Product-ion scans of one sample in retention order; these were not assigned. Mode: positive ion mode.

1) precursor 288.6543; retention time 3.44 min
79.063(2333)
81.078(3051)
86.103(6523)
98.991(3410)
104.113(7812)
125.006(3818)
136.936(5659)
154.947(4746)
172.957(9037)
184.078(9999)
190.968(8075)
198.968(3571)
228.981(2561)
240.104(2120)

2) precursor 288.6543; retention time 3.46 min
86.103(6938)
104.114(8935)
118.927(2944)
125.004(5039)
131.007(3457)
136.936(8251)
154.947(7904)
172.957(8212)
180.963(3547)
184.078(9999)
190.968(7118)
198.972(2403)
216.983(3996)
228.982(3020)

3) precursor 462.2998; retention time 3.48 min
79.062(3486)
81.078(1911)
84.088(2568)
86.105(2751)
95.092(1712)
98.991(6606)
104.115(1835)
107.091(1544)
125.008(1345)
135.122(1544)
290.286(9999)
308.297(3776)
388.264(2217)
462.298(3195)

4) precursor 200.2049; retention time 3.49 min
81.077(550)
86.068(437)
86.107(518)
88.082(1165)
90.955(583)
94.027(453)
102.098(1666)
114.976(760)
116.108(890)
131.092(453)
165.091(631)
169.026(550)
181.989(485)
200.205(9999)

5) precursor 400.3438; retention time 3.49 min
81.077(232)
84.087(319)
85.035(9999)
144.106(257)
341.270(355)
398.241(3178)
400.344(2220)

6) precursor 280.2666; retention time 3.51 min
81.076(1686)
86.104(1178)
104.113(1980)
118.926(1892)
125.003(1108)
136.937(7406)
154.946(9999)
172.957(7695)
180.963(813)
184.076(1963)
190.966(8095)
208.980(848)
216.984(1609)
228.983(2876)

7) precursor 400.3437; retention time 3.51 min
84.087(277)
85.036(9999)
86.035(326)
90.904(243)
91.063(297)
95.090(311)
103.046(462)
105.048(243)
129.082(243)
144.107(472)
184.079(467)
341.274(331)
398.243(8974)
400.346(2073)

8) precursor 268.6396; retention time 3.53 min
104.112(8075)
116.989(1786)
118.927(3654)
125.005(2307)
131.006(2556)
136.937(6454)
149.015(1841)
154.947(6894)
172.956(7416)
184.079(5493)
188.933(2087)
190.967(9999)
216.981(4231)
228.980(2417)

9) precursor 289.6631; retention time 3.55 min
86.103(4440)
93.076(2411)
102.099(5805)
104.113(8881)
125.007(4128)
154.951(3571)
172.955(4531)
180.962(2656)
184.079(9999)
190.969(4956)
199.942(2634)
213.940(2544)
216.985(2254)
240.103(2433)

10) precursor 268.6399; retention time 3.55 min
81.082(3242)
86.103(2973)
98.990(4594)
104.113(9999)
118.926(5087)
131.003(2973)
136.940(2116)
154.945(7162)
172.956(9145)
184.079(6440)
188.927(2207)
190.965(6215)
210.930(2207)
216.984(4729)

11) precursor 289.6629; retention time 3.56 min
86.104(5922)
104.114(5947)
125.004(5439)
136.937(5268)
149.016(2634)
154.946(5551)
172.957(4079)
180.957(2522)
184.077(9999)
198.968(2522)
210.971(2607)
216.982(5751)
228.981(2776)
256.029(2492)

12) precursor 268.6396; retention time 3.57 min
84.967(2339)
104.113(6010)
105.054(2293)
112.996(2202)
118.928(3486)
125.008(3257)
136.940(2247)
154.948(9174)
172.961(6879)
173.936(3486)
174.988(2385)
184.079(5961)
190.967(9999)
208.941(2247)

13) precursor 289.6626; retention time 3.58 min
81.079(2522)
83.093(3891)
86.105(9818)
93.073(2219)
102.096(2795)
104.113(9999)
105.051(2401)
112.999(3586)
125.005(3891)
136.937(2340)
154.948(5590)
172.958(7236)
184.078(6049)
190.967(5624)

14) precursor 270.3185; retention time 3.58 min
85.107(823)
91.061(529)
104.113(799)
118.925(975)
131.048(435)
135.090(705)
136.936(3300)
154.947(4289)
172.957(3242)
190.937(682)
190.966(3571)
217.965(493)
228.987(552)
270.320(9999)

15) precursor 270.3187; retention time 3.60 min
85.107(1897)
107.098(638)
118.926(673)
136.938(6308)
154.890(983)
154.947(4567)
172.957(8725)
174.914(603)
174.988(759)
176.981(621)
188.929(707)
190.968(3811)
192.973(707)
270.319(9999)

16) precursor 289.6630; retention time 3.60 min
79.060(2114)
86.104(9999)
98.992(3413)
104.113(7192)
125.004(7040)
131.003(2749)
136.937(2839)
140.989(3383)
149.018(2145)
154.945(5678)
172.956(6225)
184.077(5649)
190.965(5590)
198.975(3322)

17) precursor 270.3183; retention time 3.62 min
86.102(1427)
102.931(893)
118.925(2751)
136.937(4668)
154.945(4294)
156.963(778)
172.958(8456)
184.080(706)
190.967(6352)
210.971(677)
228.983(792)
229.983(1023)
254.251(778)
270.317(9999)

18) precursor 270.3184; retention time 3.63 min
118.928(4899)
136.937(9999)
137.053(1040)
137.941(939)
154.948(3925)
172.957(6176)
182.918(1376)
184.072(1174)
190.966(8656)
199.140(1276)
208.970(2986)
228.990(2214)
229.979(1107)
270.320(6811)

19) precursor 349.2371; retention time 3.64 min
80.057(398)
105.076(724)
133.068(923)
136.046(412)
136.938(795)
140.930(426)
157.124(426)
184.076(483)
190.967(1960)
205.047(525)
244.223(511)
305.013(412)
347.221(1150)
349.237(9999)

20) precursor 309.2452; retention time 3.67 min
81.077(9999)
83.091(3264)
86.102(1578)
91.062(1684)
93.076(2710)
95.054(1448)
95.091(2973)
97.069(1947)
105.076(3606)
107.091(2079)
136.936(1578)
173.930(2447)
190.968(1605)
277.221(1605)

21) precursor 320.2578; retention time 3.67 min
79.062(1108)
81.077(1677)
86.103(1677)
91.061(1836)
118.935(1234)
121.069(1266)
128.066(1550)
136.939(2849)
172.960(3069)
190.965(1836)
216.983(1614)
228.981(1930)
318.243(3354)
320.256(9999)

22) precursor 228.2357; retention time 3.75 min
81.079(248)
85.091(141)
85.110(352)
88.083(1291)
95.094(290)
102.097(646)
114.097(137)
116.113(424)
119.980(286)
120.053(134)
130.127(183)
158.160(153)
209.193(134)
228.236(9999)

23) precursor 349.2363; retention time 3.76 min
74.946(831)
91.061(2423)
95.092(760)
106.991(784)
123.088(831)
142.988(807)
154.946(784)
157.923(879)
198.055(784)
227.998(879)
347.188(1426)
347.221(9999)
347.279(879)
349.240(8857)

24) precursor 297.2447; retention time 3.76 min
79.060(4731)
81.076(9999)
83.055(3901)
86.104(2048)
91.059(3852)
93.078(2146)
95.093(9804)
105.076(2390)
109.107(3122)
119.092(3269)
129.999(2048)
172.961(2097)
183.144(2243)
184.147(2195)

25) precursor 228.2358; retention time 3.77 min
83.095(245)
88.083(1084)
91.060(350)
92.993(258)
93.076(337)
95.092(489)
97.110(456)
102.099(1388)
120.963(278)
144.140(383)
151.101(278)
160.991(245)
180.118(278)
228.236(9999)

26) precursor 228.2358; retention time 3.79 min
83.092(472)
88.082(1887)
93.081(315)
102.102(518)
106.957(305)
107.065(296)
116.114(490)
149.017(305)
149.133(315)
151.965(398)
157.023(388)
177.051(305)
182.787(315)
228.236(9999)

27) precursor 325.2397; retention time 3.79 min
79.062(2452)
81.077(984)
91.061(862)
93.076(1132)
95.093(660)
105.074(822)
107.058(727)
121.071(674)
125.100(1240)
136.938(957)
154.947(1119)
172.956(1132)
186.224(2492)
293.213(9999)

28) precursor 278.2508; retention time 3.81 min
79.060(2131)
81.077(9999)
91.060(1711)
93.076(2064)
95.059(1208)
95.092(5048)
105.078(1276)
109.108(2400)
123.121(1376)
136.937(2064)
147.121(1560)
154.945(2198)
190.968(2080)
278.247(1677)

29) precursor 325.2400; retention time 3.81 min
79.061(2571)
81.076(1417)
83.057(881)
83.094(845)
91.062(785)
95.092(857)
97.107(952)
107.092(702)
125.103(893)
136.937(857)
154.947(1071)
190.972(952)
293.213(9999)
294.216(1631)

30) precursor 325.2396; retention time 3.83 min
79.062(2444)
81.078(1267)
83.056(1380)
83.091(1335)
86.103(1108)
93.077(1222)
95.058(1108)
95.093(1968)
107.094(1312)
136.938(2014)
172.959(1697)
246.954(1357)
293.214(9999)
294.217(2534)

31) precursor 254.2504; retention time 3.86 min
79.062(3657)
81.079(6201)
83.093(6342)
84.965(1828)
86.067(1543)
93.077(1857)
95.092(4570)
97.074(2257)
97.108(2428)
121.108(2656)
135.121(1600)
135.971(1457)
142.128(1857)
254.252(9999)

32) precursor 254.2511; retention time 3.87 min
79.060(6401)
81.077(3471)
83.093(5688)
86.066(2844)
93.075(3808)
95.094(4143)
97.108(5522)
149.139(3891)
172.956(2259)
184.171(2844)
212.244(3557)
219.217(2719)
237.221(2678)
254.252(9999)

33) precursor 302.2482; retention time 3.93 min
89.964(1553)
95.059(1553)
127.012(1872)
136.935(5434)
146.114(1598)
149.018(2009)
154.946(2693)
172.956(4565)
184.075(3332)
190.968(9999)
228.977(2968)
233.912(1826)
246.990(1781)
302.246(7489)

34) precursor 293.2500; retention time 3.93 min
79.062(4087)
81.077(9999)
85.071(1150)
91.061(2301)
93.076(2301)
95.093(3254)
107.091(2221)
134.113(1150)
135.124(2221)
154.948(4206)
172.956(2024)
189.088(1310)
190.965(4602)
258.150(1310)

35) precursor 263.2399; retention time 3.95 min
79.060(4863)
81.077(9999)
89.913(1323)
91.059(1907)
93.075(3930)
95.093(7470)
97.093(1284)
105.049(1556)
105.076(1907)
133.113(1401)
169.052(1167)
190.966(1245)
196.995(1556)
228.134(1985)

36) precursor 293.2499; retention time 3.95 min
79.059(2922)
81.078(9359)
91.061(2922)
93.076(3562)
95.074(1826)
95.092(9999)
102.953(1553)
122.987(1689)
136.937(1963)
172.953(4611)
174.986(1553)
190.964(2237)
201.173(1644)
247.003(2054)

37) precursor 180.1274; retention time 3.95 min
79.063(2717)
81.076(4077)
113.987(3203)
140.965(3300)
142.022(2717)
143.092(3786)
146.021(7572)
156.039(3398)
162.930(2717)
164.023(3300)
169.058(3108)
177.041(2912)
178.056(3689)
178.124(9999)

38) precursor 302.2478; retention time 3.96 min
104.987(1915)
107.042(1682)
131.044(1495)
134.003(1542)
136.934(1869)
154.948(3784)
167.110(2103)
172.955(4533)
190.968(6869)
192.953(1495)
208.974(2663)
246.997(2196)
283.005(1589)
302.246(9999)

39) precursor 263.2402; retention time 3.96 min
79.062(3122)
81.077(9999)
82.084(570)
91.061(650)
93.079(1410)
95.093(4865)
105.075(1125)
109.108(1600)
119.090(919)
133.109(1110)
189.168(808)
194.167(602)
219.132(602)
263.238(3408)

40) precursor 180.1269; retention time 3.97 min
81.076(8368)
92.031(7348)
93.077(3979)
94.063(3469)
117.060(3774)
119.053(3366)
128.008(9999)
146.015(8671)
160.037(4794)
169.122(8061)
170.049(4082)
177.043(4082)
178.043(6225)
178.129(4082)

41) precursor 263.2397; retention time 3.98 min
79.062(1848)
81.077(9999)
82.079(895)
93.076(2510)
95.091(3520)
96.098(1128)
105.077(1050)
107.089(914)
109.107(1654)
116.007(953)
133.106(1265)
165.133(1148)
245.232(2451)
263.239(5156)

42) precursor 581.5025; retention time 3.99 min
86.104(904)
95.091(484)
98.991(589)
104.115(948)
105.077(218)
125.006(505)
184.077(1308)
228.980(262)
302.248(9999)
303.250(2406)
578.418(347)
579.311(347)
579.826(210)

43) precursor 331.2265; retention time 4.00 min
81.080(833)
91.063(1433)
93.082(550)
95.055(750)
98.987(550)
104.115(716)
116.991(917)
151.147(650)
159.955(550)
172.952(917)
190.962(1600)
288.263(600)
323.734(567)
331.226(9999)

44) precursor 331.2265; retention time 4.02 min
81.080(499)
91.062(1631)
107.096(768)
118.916(431)
133.967(445)
136.934(1172)
154.945(1348)
161.026(472)
171.029(499)
190.971(903)
199.031(485)
241.085(525)
309.269(566)
331.226(9999)

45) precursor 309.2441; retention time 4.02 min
79.059(5859)
81.041(6474)
81.078(9999)
83.055(2114)
95.091(2732)
105.052(3391)
107.092(6298)
145.106(3215)
169.122(2158)
172.958(1938)
184.091(2026)
190.967(2512)
210.951(2070)
277.218(8236)

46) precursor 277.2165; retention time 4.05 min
79.061(2047)
81.076(9999)
83.093(1743)
93.077(2890)
95.092(5522)
105.076(2362)
107.092(1046)
109.106(1687)
121.106(1158)
133.109(1114)
135.122(1170)
147.122(855)
163.154(1102)
263.239(1484)

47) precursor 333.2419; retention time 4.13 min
91.928(1654)
97.977(1030)
105.080(1030)
105.988(1323)
116.997(1250)
140.990(1581)
184.076(1103)
198.066(1139)
228.956(1103)
293.912(1103)
295.234(1139)
311.776(1838)
331.226(6064)
333.244(9999)

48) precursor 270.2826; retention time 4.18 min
76.959(695)
81.080(639)
84.084(778)
85.107(639)
88.085(583)
102.099(2472)
142.012(528)
158.159(1166)
163.154(639)
223.207(639)
228.233(695)
229.244(2361)
231.016(555)
270.284(9999)

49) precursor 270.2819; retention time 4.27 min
75.033(860)
102.097(1649)
116.977(968)
120.971(1899)
122.108(716)
124.092(1003)
137.965(1147)
149.060(825)
149.949(788)
158.985(825)
169.004(752)
212.108(896)
249.163(1183)
270.282(9999)

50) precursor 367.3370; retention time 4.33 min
81.077(9999)
91.065(3667)
95.091(6650)
105.075(2788)
107.090(2396)
117.076(2201)
119.091(1662)
131.091(2127)
133.107(3154)
145.108(7626)
147.121(2053)
159.120(2617)
199.153(3496)
367.338(7065)

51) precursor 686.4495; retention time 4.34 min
86.102(1052)
89.067(4599)
97.110(522)
105.078(603)
125.004(530)
133.090(802)
177.117(780)
184.076(3693)
337.206(603)
377.220(751)
378.219(581)
683.977(2568)
684.471(1465)
686.451(9999)

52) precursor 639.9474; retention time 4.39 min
79.065(1113)
83.094(2102)
85.108(1731)
86.105(1307)
89.067(9999)
90.070(1449)
93.077(1149)
132.096(1113)
133.091(5229)
177.118(2262)
283.019(2137)
361.277(1131)
413.287(1802)
639.946(3816)

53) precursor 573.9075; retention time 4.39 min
85.110(2315)
86.103(1359)
88.047(2064)
89.068(9999)
91.064(2400)
93.076(2114)
95.090(1225)
98.991(6777)
105.076(3188)
119.091(1291)
133.091(2851)
177.116(2315)
389.303(1677)
573.902(1477)

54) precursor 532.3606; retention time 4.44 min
89.066(2442)
97.109(710)
133.090(818)
177.114(1023)
184.075(782)
337.206(782)
337.281(1095)
421.241(854)
441.245(638)
521.373(1191)
521.870(867)
525.293(1095)
530.394(1107)
532.359(9999)

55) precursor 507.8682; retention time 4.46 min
87.052(3504)
89.067(9999)
133.087(5839)
177.113(3431)
184.074(6278)
210.118(2628)
333.187(5695)
337.271(5767)
339.296(4891)
377.223(4087)
499.356(5912)
500.355(4015)
505.349(4963)
507.875(4015)

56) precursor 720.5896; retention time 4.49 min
86.104(1877)
125.005(1582)
184.078(9999)
185.080(550)
720.587(341)

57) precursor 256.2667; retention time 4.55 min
83.055(625)
83.094(893)
88.083(2173)
91.051(714)
97.107(863)
101.968(506)
102.100(1904)
154.058(476)
167.068(952)
198.963(685)
216.935(655)
253.152(595)
254.249(536)
256.267(9999)

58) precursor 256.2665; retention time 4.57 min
84.087(1114)
85.071(723)
102.098(1144)
116.106(572)
122.075(512)
163.035(813)
175.095(542)
186.196(1205)
187.096(693)
214.226(903)
215.893(602)
252.943(873)
256.267(9999)

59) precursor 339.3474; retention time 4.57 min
81.077(3273)
83.091(9999)
84.097(1838)
86.066(2170)
93.077(4817)
95.094(2023)
97.072(3530)
97.111(1986)
100.082(3198)
107.074(1691)
298.319(3457)
303.308(1986)
321.315(2831)
339.346(4668)

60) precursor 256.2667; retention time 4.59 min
88.083(2379)
91.060(1129)
93.063(726)
146.068(927)
188.037(1129)
196.185(1371)
226.193(927)
228.900(1290)
234.943(887)
239.166(846)
252.955(645)
256.269(9999)

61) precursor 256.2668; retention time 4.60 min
85.108(1096)
88.082(3152)
102.097(959)
150.066(959)
154.923(639)
161.127(1050)
167.053(1096)
178.116(1644)
200.210(1918)
229.133(502)
237.220(502)
256.269(9999)

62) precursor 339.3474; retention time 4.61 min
81.078(6469)
83.055(3463)
83.094(9999)
93.075(5097)
97.106(4181)
100.081(4771)
111.087(6926)
128.112(3463)
135.123(5292)
139.118(4835)
233.228(5030)
282.290(3530)
296.334(3530)
303.305(6141)

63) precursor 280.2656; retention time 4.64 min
79.062(7709)
81.077(9999)
83.055(1687)
83.092(6303)
93.076(3012)
95.093(3896)
97.109(5341)
109.108(1887)
123.127(1887)
135.123(2208)
142.128(2329)
177.168(1526)
184.176(1767)
247.250(1687)

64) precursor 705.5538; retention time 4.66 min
86.103(2248)
104.114(307)
125.005(2282)
184.078(9999)
185.081(752)
327.081(301)
328.086(208)
383.145(349)
439.202(276)
495.267(385)

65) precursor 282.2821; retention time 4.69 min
79.062(5678)
81.078(9999)
83.093(7821)
84.088(2335)
86.066(3191)
91.060(2646)
93.078(4240)
95.092(7509)
97.074(4123)
97.107(2646)
100.082(3152)
107.092(4397)
121.108(2646)
282.283(3969)

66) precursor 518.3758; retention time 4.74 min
125.005(901)
147.122(1402)
173.041(1777)
249.071(9999)
250.073(1462)
305.133(5278)
306.139(1046)
361.197(9882)
362.199(2151)
417.256(4626)
418.267(1071)
473.321(3154)
474.319(1080)
518.376(1020)

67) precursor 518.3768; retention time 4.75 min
98.992(642)
147.124(1078)
173.042(1445)
249.069(9999)
250.068(604)
305.131(5610)
306.137(497)
337.272(879)
361.197(7904)
362.199(986)
417.255(2851)
418.250(436)
473.317(1811)
518.372(466)

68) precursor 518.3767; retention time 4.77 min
81.079(1627)
125.006(1227)
173.039(2265)
249.069(9999)
250.075(2490)
305.134(7807)
306.136(2202)
337.276(1189)
361.195(9096)
362.195(3291)
417.259(4555)
418.259(1401)
473.321(1940)
518.374(1152)

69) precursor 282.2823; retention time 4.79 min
79.062(8944)
81.077(2956)
83.091(9999)
84.090(3098)
93.077(4929)
95.096(3520)
97.110(7465)
109.109(3310)
121.109(5141)
133.111(2817)
198.228(2817)
228.892(3239)
247.241(3733)
282.285(9931)

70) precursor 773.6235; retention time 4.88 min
86.103(2098)
104.114(294)
125.005(1866)
184.077(9999)
185.080(730)
770.609(200)

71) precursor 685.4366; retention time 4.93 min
86.102(978)
87.050(1378)
95.092(1666)
109.107(1200)
125.004(1289)
184.076(9999)
290.274(911)
354.821(978)
383.244(1000)
405.217(889)
493.404(978)
497.267(800)
551.313(822)
685.436(7553)

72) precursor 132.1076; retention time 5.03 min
85.091(807)
86.104(9999)
88.014(2600)
89.008(3093)
97.015(5424)
98.016(5786)
105.077(1166)
106.020(6948)
107.020(3632)
110.969(897)
115.974(1390)
116.974(1121)
118.972(2152)
125.964(1031)

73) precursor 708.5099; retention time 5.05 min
86.103(2353)
125.005(3274)
147.121(935)
184.079(9999)
185.079(1114)
251.053(1060)
327.081(2291)
328.084(1013)
383.143(2580)
439.204(3654)
440.205(1512)
495.267(4318)
551.331(1824)
607.387(2431)

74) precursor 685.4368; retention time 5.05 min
83.091(726)
86.105(819)
88.056(633)
90.075(652)
91.065(1620)
109.109(912)
143.087(670)
147.122(1192)
184.073(819)
329.101(801)
496.270(1360)
555.609(689)
671.799(745)
685.433(9999)

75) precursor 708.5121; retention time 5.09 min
86.103(2378)
125.006(2278)
184.078(9999)
185.081(1099)
251.048(1119)
327.081(2866)
383.143(3637)
439.203(3215)
495.264(4025)
496.273(1232)
551.329(2023)
607.390(1252)
608.393(1165)
663.451(1306)

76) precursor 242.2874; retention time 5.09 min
78.015(1004)
99.050(926)
110.028(1235)
112.055(1120)
113.022(3012)
128.049(1428)
129.051(9999)
131.031(2085)
133.026(1081)
142.139(1004)
147.043(965)
173.104(1699)
181.141(1120)
242.289(6987)

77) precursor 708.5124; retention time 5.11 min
86.103(3615)
125.007(2285)
184.078(9999)
185.081(1498)
327.081(2251)
383.144(2907)
384.148(1156)
439.201(2810)
495.265(3652)
496.269(1374)
551.332(1567)
552.334(1340)
607.392(3423)
663.456(1077)

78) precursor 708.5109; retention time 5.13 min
86.103(2976)
125.007(1981)
184.077(9999)
185.079(1203)
327.081(4040)
383.137(2885)
384.144(994)
439.204(4819)
440.214(1420)
495.267(5102)
551.324(2132)
607.385(2406)
608.400(1002)
663.454(2438)

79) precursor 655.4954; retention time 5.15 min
179.148(603)
197.017(521)
229.005(684)
236.238(521)
264.274(651)
265.271(1612)
317.211(2737)
373.237(1498)
443.189(554)
504.311(521)
575.435(537)
653.455(521)
653.554(570)
655.490(9999)

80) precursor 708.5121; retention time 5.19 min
86.102(2450)
125.005(2170)
147.122(1261)
184.078(9999)
185.079(903)
307.117(799)
327.079(2403)
383.142(2118)
439.203(2851)
495.267(3230)
496.276(1254)
551.326(1351)
607.390(1169)
663.454(1059)

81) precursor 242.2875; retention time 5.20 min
93.025(676)
95.020(735)
113.022(1471)
115.016(471)
129.053(7529)
130.043(676)
147.026(618)
185.017(471)
223.159(412)
227.153(618)
242.288(9999)

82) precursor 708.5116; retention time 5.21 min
86.105(3025)
125.006(2474)
147.120(1189)
184.077(9999)
185.081(1913)
327.075(2084)
383.146(2949)
439.205(3786)
495.263(4043)
496.272(1437)
551.334(3654)
552.337(1047)
607.392(1542)
663.460(1645)

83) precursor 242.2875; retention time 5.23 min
76.020(1225)
79.060(1186)
95.026(1462)
111.044(1699)
113.012(1186)
113.023(1778)
126.975(1106)
129.053(9999)
131.034(1739)
142.053(1305)
147.044(2174)
148.052(1344)
223.149(1146)
242.289(8022)

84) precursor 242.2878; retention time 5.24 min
95.892(592)
111.044(1316)
113.025(1349)
115.015(757)
129.054(9999)
130.049(888)
133.029(526)
145.048(1514)
147.044(724)
149.021(954)
200.094(526)
212.102(822)
225.149(888)
242.284(4770)

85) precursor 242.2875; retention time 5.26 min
81.077(860)
85.108(1971)
95.018(1255)
111.034(860)
111.053(825)
113.023(4228)
115.015(968)
129.054(3584)
130.041(896)
131.031(1827)
133.030(896)
145.052(1003)
227.146(788)
242.288(9999)

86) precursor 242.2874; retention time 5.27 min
77.013(1731)
95.012(1433)
107.063(865)
111.043(1105)
113.021(3015)
117.035(1015)
120.033(1284)
129.055(6865)
136.994(865)
145.046(1642)
147.041(2298)
171.107(835)
188.129(1164)
242.287(9999)

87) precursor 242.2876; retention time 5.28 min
83.065(1064)
85.109(2966)
111.046(1330)
113.021(1711)
129.053(3725)
131.028(798)
134.017(837)
141.027(1787)
145.048(2851)
147.050(912)
151.079(1178)
159.100(912)
242.285(9999)

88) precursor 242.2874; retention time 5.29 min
83.093(873)
85.109(1600)
95.011(873)
100.033(945)
113.021(4873)
115.024(1308)
118.037(945)
119.072(1200)
128.900(1164)
129.052(9965)
131.033(1308)
145.044(2510)
179.068(836)
242.285(9999)

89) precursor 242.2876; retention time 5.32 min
82.059(884)
85.106(1361)
113.023(4284)
115.018(884)
120.027(884)
121.084(1020)
129.052(5610)
144.056(952)
145.048(2517)
147.043(1904)
149.091(748)
223.165(1327)
227.112(952)
242.287(9999)

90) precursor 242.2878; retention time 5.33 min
85.108(647)
95.011(647)
113.017(1117)
129.054(2646)
131.037(1382)
145.050(853)
152.072(471)
162.068(1117)
217.146(882)
224.168(794)
242.287(9999)

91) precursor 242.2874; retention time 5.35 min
85.109(1732)
97.110(634)
111.045(610)
113.023(1877)
115.017(805)
126.061(585)
127.041(659)
129.045(781)
134.079(732)
147.045(781)
163.151(659)
176.148(756)
223.160(707)
242.289(9999)

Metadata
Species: Mus musculus
Mass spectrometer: impact
Run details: extract: aqueous (50% methanol); time: 8 weeks post-infection; material: ear tissue, lesion-adjacent edge or matched edge; treatment: Leishmania major infection
Data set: Leishmania major ear infection Apr 2017
Keywords: cutaneous leishmaniasis, ear
